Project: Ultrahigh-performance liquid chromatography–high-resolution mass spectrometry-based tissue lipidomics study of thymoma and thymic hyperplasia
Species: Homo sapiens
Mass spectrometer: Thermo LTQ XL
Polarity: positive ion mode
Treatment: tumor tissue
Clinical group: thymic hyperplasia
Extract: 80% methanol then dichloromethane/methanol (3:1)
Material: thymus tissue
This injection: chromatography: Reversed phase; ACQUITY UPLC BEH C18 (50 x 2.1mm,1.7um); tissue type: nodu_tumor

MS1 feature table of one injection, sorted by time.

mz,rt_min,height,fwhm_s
459.414,1.20,2.6e4,5
557.409,1.20,8.3e3,6
422.346,1.20,6.1e3,6
444.377,1.20,6.1e3,12
432.374,1.20,4.4e3,5
457.398,1.20,4.2e3,10
474.356,1.22,2.9e4,5
393.205,1.22,1.7e4,5
368.315,1.22,8.9e3,12
409.369,1.22,8.2e3,8
511.516,1.22,6.9e3,5
439.317,1.22,5.6e3,5
107.847,1.22,5.3e3,6
107.085,1.24,3.8e4,10
149.132,1.24,3.2e4,10
209.177,1.24,2.5e4,11
208.169,1.24,2.1e4,4
398.434,1.24,1.2e4,6
147.116,1.24,1.2e4,9
109.100,1.24,1.0e4,12
164.151,1.24,7.3e3,4
432.245,1.24,6.7e3,9
399.320,1.24,4.8e3,6
444.360,1.24,4.8e3,12
273.290,1.24,4.2e3,6
448.183,1.25,3.1e4,5
371.100,1.25,2.0e4,6
710.569,1.25,1.8e4,6
230.247,1.25,1.7e4,13
431.371,1.25,1.3e4,8
458.304,1.25,1.2e4,6
535.397,1.25,1.1e4,6
550.383,1.25,9.5e3,7
472.355,1.25,7.0e3,8
237.185,1.25,6.9e3,5
669.602,1.25,6.8e3,8
773.661,1.25,5.7e3,5
254.211,1.25,5.3e3,10
274.268,1.25,5.1e3,8
128.106,1.25,4.5e3,11
372.099,1.25,4.0e3,5
618.239,1.25,3.9e3,4
327.336,1.27,3.6e4,5
428.409,1.27,3.3e4,5
408.367,1.27,2.8e4,10
366.230,1.27,1.5e4,6
196.819,1.27,1.4e4,13
513.385,1.27,5.9e3,5
201.163,1.27,5.6e3,6
457.348,1.27,5.0e3,5
274.268,1.27,4.7e3,13
917.782,1.28,2.7e4,6
585.530,1.28,1.4e4,8
453.165,1.28,8.0e3,9
413.322,1.28,6.5e3,7
133.101,1.28,5.1e3,11
491.372,1.28,4.7e3,8
770.490,1.28,4.1e3,8
507.269,1.28,4.1e3,5
298.273,1.28,4.0e3,13
682.516,1.30,1.6e4,9
437.191,1.30,1.6e4,7
696.505,1.30,8.6e3,7
964.709,1.30,6.9e3,6
228.214,1.30,6.8e3,9
534.353,1.30,6.7e3,10
244.170,1.30,4.7e3,10
1050.741,1.30,4.5e3,4
131.085,1.32,2.9e4,11
105.042,1.32,1.5e4,6
634.536,1.32,1.4e4,5
221.175,1.32,1.4e4,5
966.787,1.32,1.3e4,6
220.167,1.32,1.0e4,5
111.080,1.32,9.0e3,6
282.287,1.32,8.8e3,7
175.148,1.32,8.0e3,6
121.100,1.32,6.6e3,12
308.294,1.32,6.2e3,8
127.075,1.32,6.2e3,7
683.536,1.32,5.6e3,5
706.503,1.32,5.2e3,6
192.146,1.32,4.9e3,10
228.179,1.32,4.4e3,7
228.182,1.32,4.2e3,9
618.230,1.32,4.1e3,7
210.181,1.32,4.1e3,10
667.596,1.33,6.4e4,10
691.527,1.33,6.0e4,6
685.517,1.33,5.8e4,6
772.645,1.33,3.8e4,10
181.158,1.33,3.7e4,6
198.185,1.33,3.7e4,6
364.341,1.33,3.3e4,10
250.177,1.33,2.7e4,6
707.499,1.33,2.4e4,6
211.169,1.33,2.0e4,7
362.302,1.33,1.9e4,5
266.172,1.33,1.8e4,5
228.202,1.33,1.8e4,13
